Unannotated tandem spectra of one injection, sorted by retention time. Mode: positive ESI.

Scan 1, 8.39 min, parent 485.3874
<pre>
158.965|54
214.133|57
223.139|55
230.140|54
243.109|56
317.258|61
358.662|59
460.268|57
483.273|100
483.324|89
</pre>

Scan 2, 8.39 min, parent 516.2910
<pre>
187.114|8
236.135|9
361.169|8
362.305|25
398.281|100
399.288|26
400.280|56
480.283|67
481.283|36
482.279|31
</pre>

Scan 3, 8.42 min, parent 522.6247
<pre>
235.164|66
243.001|69
357.232|68
400.272|69
482.285|100
483.278|76
485.278|67
496.812|65
520.316|81
520.512|77
</pre>

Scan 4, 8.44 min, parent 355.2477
<pre>
105.067|63
179.140|42
220.933|70
242.151|50
258.180|39
297.254|42
313.298|39
318.166|39
335.299|100
336.254|66
</pre>

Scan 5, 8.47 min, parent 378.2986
<pre>
112.993|36
294.223|30
308.224|32
339.175|32
339.290|100
357.282|54
359.786|35
376.249|44
376.284|43
376.320|36
</pre>

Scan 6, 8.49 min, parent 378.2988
<pre>
205.138|70
208.136|53
312.853|53
332.287|49
336.289|74
342.286|60
351.325|53
366.068|64
376.185|53
376.242|100
</pre>

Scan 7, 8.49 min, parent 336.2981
<pre>
131.001|67
149.018|47
156.187|39
187.137|64
196.142|71
205.152|39
299.228|50
317.305|100
318.307|40
334.296|53
</pre>

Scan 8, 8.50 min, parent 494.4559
<pre>
178.131|8
178.196|5
187.135|6
205.144|12
336.278|100
336.780|53
337.285|24
343.056|5
393.258|5
447.305|5
</pre>

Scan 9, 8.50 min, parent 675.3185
<pre>
355.284|25
357.286|31
358.206|26
393.084|27
515.933|32
525.181|42
581.242|100
637.305|85
638.311|30
672.424|34
</pre>

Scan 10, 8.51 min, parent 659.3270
<pre>
339.289|100
340.291|39
341.292|10
342.294|2
638.311|2
639.314|3
</pre>

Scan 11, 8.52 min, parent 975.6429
<pre>
339.289|19
340.295|5
581.244|2
637.302|3
659.288|100
660.289|25
661.268|22
662.267|6
677.297|2
700.310|2
</pre>

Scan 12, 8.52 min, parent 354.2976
<pre>
101.131|90
105.067|84
135.119|79
145.100|81
170.989|81
178.140|85
237.221|92
311.239|84
336.289|90
352.241|100
</pre>

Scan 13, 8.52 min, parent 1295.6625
<pre>
637.306|6
638.300|4
659.286|100
660.291|36
660.405|3
661.272|20
662.269|13
663.268|4
665.301|3
678.296|3
</pre>

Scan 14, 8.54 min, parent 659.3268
<pre>
339.287|100
340.293|56
341.294|24
391.164|29
588.226|34
602.245|24
615.223|27
616.218|23
638.309|41
639.333|24
</pre>

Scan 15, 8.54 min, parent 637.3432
<pre>
337.025|79
338.023|18
393.086|67
525.179|33
547.233|100
548.236|29
561.248|21
581.242|45
582.245|27
621.270|34
</pre>

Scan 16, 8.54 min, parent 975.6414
<pre>
132.992|5
382.982|5
395.205|5
407.054|4
587.224|6
659.281|31
660.291|12
661.263|100
662.265|45
663.280|12
</pre>

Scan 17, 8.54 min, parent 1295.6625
<pre>
213.054|9
289.149|9
375.240|14
640.280|9
654.277|11
659.284|41
660.286|18
661.261|100
662.268|34
663.258|11
</pre>

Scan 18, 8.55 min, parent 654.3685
<pre>
337.028|63
339.286|100
575.264|98
576.268|81
581.241|40
582.243|52
635.288|41
637.304|54
638.313|64
639.316|40
</pre>

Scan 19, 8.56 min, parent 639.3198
<pre>
461.199|12
547.234|100
548.233|50
549.240|13
565.251|14
575.230|30
576.230|13
621.269|55
622.273|23
637.303|42
</pre>

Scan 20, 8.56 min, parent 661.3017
<pre>
109.060|19
370.314|19
387.156|21
587.230|53
588.232|33
589.246|25
633.380|21
643.246|33
644.254|23
659.284|100
</pre>

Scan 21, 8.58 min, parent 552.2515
<pre>
396.268|41
398.261|33
432.243|48
434.240|31
514.243|100
515.247|23
516.243|34
518.243|21
549.245|23
550.227|49
</pre>

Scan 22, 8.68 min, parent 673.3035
<pre>
330.135|53
331.218|100
349.309|56
365.308|65
407.298|50
475.267|52
502.764|63
599.229|68
600.226|73
671.373|53
</pre>

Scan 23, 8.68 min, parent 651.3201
<pre>
500.225|27
531.237|34
549.241|23
559.230|100
560.241|56
561.249|30
562.254|25
587.232|29
633.271|95
634.263|60
</pre>

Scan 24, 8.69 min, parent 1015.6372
<pre>
431.318|3
552.263|3
623.293|3
627.225|3
628.225|4
651.278|3
659.286|3
673.262|100
674.265|50
675.270|15
</pre>

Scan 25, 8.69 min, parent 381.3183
<pre>
151.074|51
197.100|66
236.254|51
241.152|77
281.141|61
301.211|100
313.191|66
348.294|58
349.785|58
360.248|55
</pre>

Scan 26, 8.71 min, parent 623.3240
<pre>
477.228|39
515.242|37
521.254|41
531.240|72
532.245|35
550.252|61
551.261|58
552.270|34
559.232|100
605.275|36
</pre>

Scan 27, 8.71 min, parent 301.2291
<pre>
154.127|16
167.139|15
173.163|23
195.119|24
240.243|38
257.246|20
258.251|100
276.255|30
282.186|15
299.365|17
</pre>

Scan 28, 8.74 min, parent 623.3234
<pre>
484.221|16
522.247|14
531.237|15
532.242|13
547.236|17
549.256|16
550.256|24
606.275|13
621.271|100
621.427|23
</pre>

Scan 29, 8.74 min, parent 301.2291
<pre>
97.104|15
170.199|18
239.230|17
240.242|45
257.244|54
258.252|100
259.256|17
260.258|25
275.259|21
276.263|27
</pre>

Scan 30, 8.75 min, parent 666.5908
<pre>
145.121|100
146.130|10
217.181|41
283.266|9
289.237|54
361.295|17
433.354|14
575.270|19
649.321|9
649.523|29
</pre>

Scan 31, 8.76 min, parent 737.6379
<pre>
379.281|24
380.291|100
381.296|46
382.298|11
383.314|4
671.505|3
</pre>

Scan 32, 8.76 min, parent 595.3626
<pre>
315.208|52
331.209|77
491.165|55
509.289|69
537.283|58
537.368|55
551.301|53
552.432|63
567.300|100
567.333|61
</pre>

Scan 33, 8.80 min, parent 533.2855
<pre>
238.155|13
444.225|12
486.204|14
500.220|32
501.224|26
505.230|12
505.255|11
515.242|100
516.250|36
531.350|11
</pre>

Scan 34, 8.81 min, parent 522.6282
<pre>
131.082|72
165.125|74
183.136|86
194.142|88
270.314|100
327.127|83
351.955|76
367.199|74
396.658|71
520.577|96
</pre>

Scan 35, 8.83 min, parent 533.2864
<pre>
459.252|11
471.252|15
473.228|13
487.245|10
500.220|28
501.227|11
515.245|100
516.249|38
517.254|11
518.243|15
</pre>

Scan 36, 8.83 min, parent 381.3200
<pre>
157.123|38
170.087|43
177.098|40
186.073|38
224.136|42
314.181|41
342.769|39
362.782|38
379.211|62
379.280|100
</pre>

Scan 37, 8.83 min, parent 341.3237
<pre>
109.103|10
183.174|9
207.212|7
267.266|7
285.286|8
300.893|6
314.273|9
319.779|11
339.211|9
339.286|100
</pre>

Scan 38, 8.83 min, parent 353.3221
<pre>
127.043|41
128.995|42
196.141|100
263.244|49
313.233|48
313.751|40
341.284|46
341.793|45
350.803|47
351.284|61
</pre>

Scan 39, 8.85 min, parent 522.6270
<pre>
109.099|85
155.874|59
181.165|67
243.128|100
270.315|58
334.281|67
350.288|60
363.294|79
457.701|64
520.244|56
</pre>

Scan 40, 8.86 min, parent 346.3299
<pre>
93.058|69
105.073|84
123.112|85
155.176|78
260.076|84
285.227|87
301.183|76
319.228|69
328.164|100
331.321|78
</pre>

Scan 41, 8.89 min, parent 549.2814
<pre>
93.069|36
448.224|42
465.223|36
477.260|100
478.273|70
503.242|86
504.247|45
505.255|76
506.258|44
547.349|55
</pre>

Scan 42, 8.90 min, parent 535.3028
<pre>
434.245|31
435.254|78
436.255|23
447.221|70
448.221|28
463.285|24
506.228|40
507.274|100
508.279|28
533.255|44
</pre>

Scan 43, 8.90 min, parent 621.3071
<pre>
355.190|42
475.257|43
487.210|48
501.225|46
502.234|100
530.225|58
531.245|69
547.230|46
603.260|73
619.355|52
</pre>

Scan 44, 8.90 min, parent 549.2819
<pre>
224.184|30
282.320|33
450.251|31
463.237|30
477.265|89
478.262|100
503.240|42
504.256|60
505.256|51
547.350|50
</pre>

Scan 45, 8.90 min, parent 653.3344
<pre>
327.226|55
476.207|31
487.213|38
533.222|46
561.246|100
562.249|58
563.256|29
589.242|36
635.286|61
651.528|29
</pre>

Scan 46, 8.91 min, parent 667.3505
<pre>
346.304|23
575.264|100
576.269|49
577.273|28
578.275|22
589.276|56
603.261|54
649.298|33
650.303|43
665.411|26
</pre>

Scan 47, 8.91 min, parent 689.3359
<pre>
422.200|45
556.288|44
568.239|44
599.273|67
615.258|77
617.264|55
643.257|100
645.306|76
672.283|42
687.433|43
</pre>

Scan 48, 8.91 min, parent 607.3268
<pre>
327.227|80
328.232|48
339.223|29
447.213|18
461.227|18
533.253|100
534.255|29
535.271|42
536.270|34
550.259|27
</pre>

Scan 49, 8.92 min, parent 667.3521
<pre>
515.247|17
516.245|17
575.264|100
576.270|40
577.265|18
603.257|26
604.257|17
649.301|80
650.298|22
665.298|28
</pre>

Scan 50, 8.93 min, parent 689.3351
<pre>
328.229|49
401.332|32
615.258|100
616.249|38
617.258|50
629.268|37
643.252|37
644.247|43
650.319|42
671.279|43
</pre>

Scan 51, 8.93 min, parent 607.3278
<pre>
327.227|100
328.227|45
433.234|18
463.240|14
519.246|13
533.256|55
535.270|36
550.257|13
604.391|18
605.425|24
</pre>

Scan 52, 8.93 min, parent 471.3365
<pre>
135.003|68
283.207|70
344.229|72
393.158|75
428.249|69
429.889|76
468.263|72
468.310|80
469.256|83
469.284|100
</pre>

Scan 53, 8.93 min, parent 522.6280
<pre>
193.088|27
227.083|20
270.326|21
309.073|21
369.277|23
389.267|34
454.238|22
519.329|100
520.327|85
520.812|24
</pre>

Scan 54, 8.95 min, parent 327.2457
<pre>
115.078|82
121.098|92
173.132|100
176.989|75
184.986|78
205.080|100
213.143|80
273.075|85
285.284|77
325.311|90
</pre>

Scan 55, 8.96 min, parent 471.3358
<pre>
122.094|45
235.129|87
265.963|67
384.227|49
415.271|57
430.236|77
468.541|55
469.254|84
469.288|100
469.379|72
</pre>

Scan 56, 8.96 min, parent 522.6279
<pre>
177.122|41
201.102|57
226.080|54
373.184|58
412.072|45
497.188|46
519.329|92
520.325|100
520.579|75
520.648|77
</pre>

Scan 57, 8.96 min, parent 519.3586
<pre>
193.083|100
195.133|58
292.083|65
350.292|58
351.291|61
358.312|59
458.379|63
496.235|69
516.502|68
517.378|100
</pre>

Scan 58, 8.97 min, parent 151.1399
<pre>
91.059|6
92.053|8
106.060|6
107.074|6
120.080|19
123.061|6
134.096|27
135.103|100
136.105|14
137.106|8
</pre>

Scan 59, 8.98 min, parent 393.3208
<pre>
125.134|30
133.105|32
137.062|34
175.167|28
201.158|46
297.269|32
327.264|30
356.303|29
391.315|100
391.688|29
</pre>

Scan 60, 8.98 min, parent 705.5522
<pre>
157.103|100
233.116|60
355.184|58
373.321|62
430.913|86
517.247|72
599.279|72
686.850|73
689.429|57
703.556|66
</pre>

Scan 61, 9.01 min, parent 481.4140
<pre>
337.271|20
338.274|25
351.252|19
364.323|22
378.269|20
379.281|100
380.287|25
400.296|73
441.289|29
463.378|26
</pre>

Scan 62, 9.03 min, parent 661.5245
<pre>
118.076|81
236.010|80
264.916|85
301.228|85
334.845|93
498.716|98
557.298|83
580.292|81
592.275|100
604.043|83
</pre>

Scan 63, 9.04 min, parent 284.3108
<pre>
115.963|56
132.916|55
184.099|62
195.122|71
207.023|59
220.877|100
222.037|85
245.105|55
266.310|59
282.283|77
</pre>

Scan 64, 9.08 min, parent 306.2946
<pre>
137.129|66
214.753|70
231.177|67
250.119|70
258.193|78
262.163|73
272.129|73
288.098|73
289.169|61
304.299|100
</pre>

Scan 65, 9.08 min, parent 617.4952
<pre>
158.965|54
216.917|55
226.948|91
341.238|53
464.164|73
585.404|56
599.294|59
615.369|70
615.425|84
615.508|100
</pre>

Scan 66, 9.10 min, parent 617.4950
<pre>
130.118|37
217.131|35
303.113|37
383.305|35
449.332|36
477.809|42
508.312|50
614.389|73
615.382|100
615.456|60
</pre>

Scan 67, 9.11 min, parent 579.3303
<pre>
158.971|70
323.148|54
451.236|55
463.207|67
533.253|100
534.245|64
534.296|78
551.264|65
575.465|55
577.401|54
</pre>

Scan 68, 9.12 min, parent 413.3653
<pre>
121.100|98
149.097|97
178.172|71
311.230|78
369.314|91
370.268|63
377.318|86
395.331|100
395.371|86
411.326|80
</pre>

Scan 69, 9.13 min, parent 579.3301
<pre>
433.308|39
449.199|42
450.239|47
461.230|100
463.217|86
533.253|52
534.295|35
551.273|45
552.312|36
577.411|69
</pre>

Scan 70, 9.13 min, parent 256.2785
<pre>
111.119|69
131.000|84
133.093|69
153.133|100
159.065|69
159.110|85
179.108|69
183.991|66
185.037|72
238.176|87
</pre>

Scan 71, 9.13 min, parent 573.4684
<pre>
137.134|58
207.100|62
217.125|66
222.934|57
230.038|100
334.922|54
407.194|63
428.195|60
570.318|76
571.322|97
</pre>

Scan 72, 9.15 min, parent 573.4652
<pre>
116.051|61
134.093|65
158.967|69
231.207|75
315.237|61
409.196|62
511.723|67
536.445|67
568.022|75
571.355|100
</pre>

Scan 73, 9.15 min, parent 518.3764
<pre>
158.962|99
184.892|67
361.097|64
365.238|68
398.283|66
434.248|97
438.247|86
479.343|100
480.350|96
516.251|78
</pre>

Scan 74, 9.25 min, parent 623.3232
<pre>
407.230|26
477.223|25
545.253|100
546.252|65
550.253|53
564.270|29
573.248|48
605.272|64
606.281|23
621.421|24
</pre>

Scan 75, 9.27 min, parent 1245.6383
<pre>
545.248|2
605.275|15
606.273|5
623.285|100
624.288|46
625.291|11
626.292|3
645.266|2
646.266|2
</pre>

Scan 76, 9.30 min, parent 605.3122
<pre>
472.220|21
485.239|23
487.251|27
500.232|21
531.238|34
545.253|100
546.256|41
573.247|28
574.251|22
603.422|25
</pre>

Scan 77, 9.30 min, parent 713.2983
<pre>
585.242|31
586.253|17
595.231|12
607.229|48
608.234|28
613.238|21
645.266|100
646.269|48
667.246|31
668.252|28
</pre>

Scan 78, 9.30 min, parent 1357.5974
<pre>
607.234|19
623.284|23
629.212|74
630.213|33
645.268|100
646.266|33
667.252|25
689.234|93
690.235|54
691.231|20
</pre>

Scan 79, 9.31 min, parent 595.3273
<pre>
476.219|32
523.306|73
524.301|33
539.263|40
549.282|100
550.298|54
551.306|43
567.296|41
577.279|88
578.286|53
</pre>

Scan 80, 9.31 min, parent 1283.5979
<pre>
607.231|12
623.284|16
645.268|31
646.272|18
649.235|7
661.242|100
662.240|32
663.241|18
667.249|22
668.249|16
</pre>

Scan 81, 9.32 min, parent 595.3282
<pre>
476.218|39
523.305|43
524.307|30
549.283|62
550.292|28
551.299|47
552.305|33
567.291|45
577.282|100
578.279|28
</pre>

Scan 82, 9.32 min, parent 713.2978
<pre>
569.249|13
585.243|15
607.228|71
608.231|28
615.245|11
645.268|100
646.267|81
667.248|27
668.257|38
711.423|12
</pre>

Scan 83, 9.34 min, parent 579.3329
<pre>
460.225|36
461.230|33
462.236|16
463.209|17
473.230|10
474.244|14
533.256|20
551.269|11
561.284|100
562.286|36
</pre>

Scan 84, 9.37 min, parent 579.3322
<pre>
422.246|12
460.226|29
461.230|24
463.217|13
473.227|13
523.310|11
533.256|24
561.284|100
562.287|38
563.286|11
</pre>

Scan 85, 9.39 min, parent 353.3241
<pre>
160.136|41
160.153|46
169.200|46
216.922|36
218.184|39
218.937|37
224.788|41
281.027|47
295.291|37
351.289|100
</pre>

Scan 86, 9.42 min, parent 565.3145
<pre>
259.184|37
409.260|34
435.219|50
437.234|53
439.240|35
509.294|41
520.241|35
537.288|100
539.287|41
562.332|36
</pre>

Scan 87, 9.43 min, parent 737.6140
<pre>
140.078|5
200.943|5
377.246|6
379.317|100
380.321|38
381.315|8
385.231|11
419.244|6
596.456|5
669.431|5
</pre>

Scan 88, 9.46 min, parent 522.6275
<pre>
396.170|69
404.200|51
455.316|53
473.853|90
480.360|51
502.286|57
517.243|61
519.380|68
520.338|62
520.585|100
</pre>

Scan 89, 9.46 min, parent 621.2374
<pre>
436.116|44
463.143|100
466.144|32
467.141|25
491.139|58
492.141|46
545.257|80
547.277|26
605.274|26
619.401|27
</pre>

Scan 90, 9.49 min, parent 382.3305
<pre>
90.992|48
219.209|34
247.134|39
258.199|34
267.214|36
268.298|35
282.180|38
310.348|64
331.942|34
366.371|100
</pre>

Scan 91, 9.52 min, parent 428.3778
<pre>
105.071|100
111.043|49
125.134|45
145.097|57
165.163|57
167.106|65
181.125|43
226.950|58
237.184|61
307.262|42
</pre>

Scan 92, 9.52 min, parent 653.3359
<pre>
422.244|64
451.215|55
466.235|73
503.242|84
507.274|68
535.272|73
536.278|79
552.272|84
566.292|60
579.259|100
</pre>

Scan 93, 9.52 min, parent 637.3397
<pre>
226.951|83
430.915|58
498.903|64
514.224|68
545.257|79
559.266|98
560.267|62
587.260|100
620.301|66
635.279|68
</pre>

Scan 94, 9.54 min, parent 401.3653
<pre>
135.116|27
147.116|33
159.116|29
161.101|27
175.111|27
185.130|29
199.147|30
253.194|32
383.330|100
384.334|33
</pre>

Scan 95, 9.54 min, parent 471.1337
<pre>
111.039|21
116.052|82
171.994|20
172.115|100
173.121|29
265.996|21
286.036|30
287.037|22
428.351|25
469.291|52
</pre>

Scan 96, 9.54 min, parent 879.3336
<pre>
116.051|7
128.144|5
172.114|11
450.333|35
451.336|16
471.103|100
472.107|24
473.102|54
474.103|13
475.098|6
</pre>

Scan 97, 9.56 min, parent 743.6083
<pre>
146.122|64
167.115|68
217.110|53
217.182|100
218.194|59
362.917|53
377.068|53
471.192|53
507.289|54
653.295|61
</pre>

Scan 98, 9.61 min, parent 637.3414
<pre>
535.267|16
545.254|100
546.257|39
547.261|12
559.269|17
564.269|14
573.248|36
574.252|13
619.291|49
620.295|21
</pre>

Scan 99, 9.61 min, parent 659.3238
<pre>
537.222|41
585.244|90
586.252|100
587.261|41
599.262|26
613.242|64
614.239|42
641.269|49
642.277|52
657.365|28
</pre>

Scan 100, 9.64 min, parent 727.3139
<pre>
585.246|13
607.229|40
608.229|16
613.248|10
621.246|11
659.283|100
660.290|33
661.289|20
681.262|21
682.272|11
</pre>

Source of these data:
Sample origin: Cyanobacteria
Acquired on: maXis
Study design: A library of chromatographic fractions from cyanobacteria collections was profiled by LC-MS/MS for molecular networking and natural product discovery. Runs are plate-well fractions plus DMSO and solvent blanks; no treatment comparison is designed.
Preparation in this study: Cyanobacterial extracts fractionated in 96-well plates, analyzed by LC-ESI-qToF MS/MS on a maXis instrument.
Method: LC-ESI-qToF MS/MS, maXis
Study: Cyanobacteria
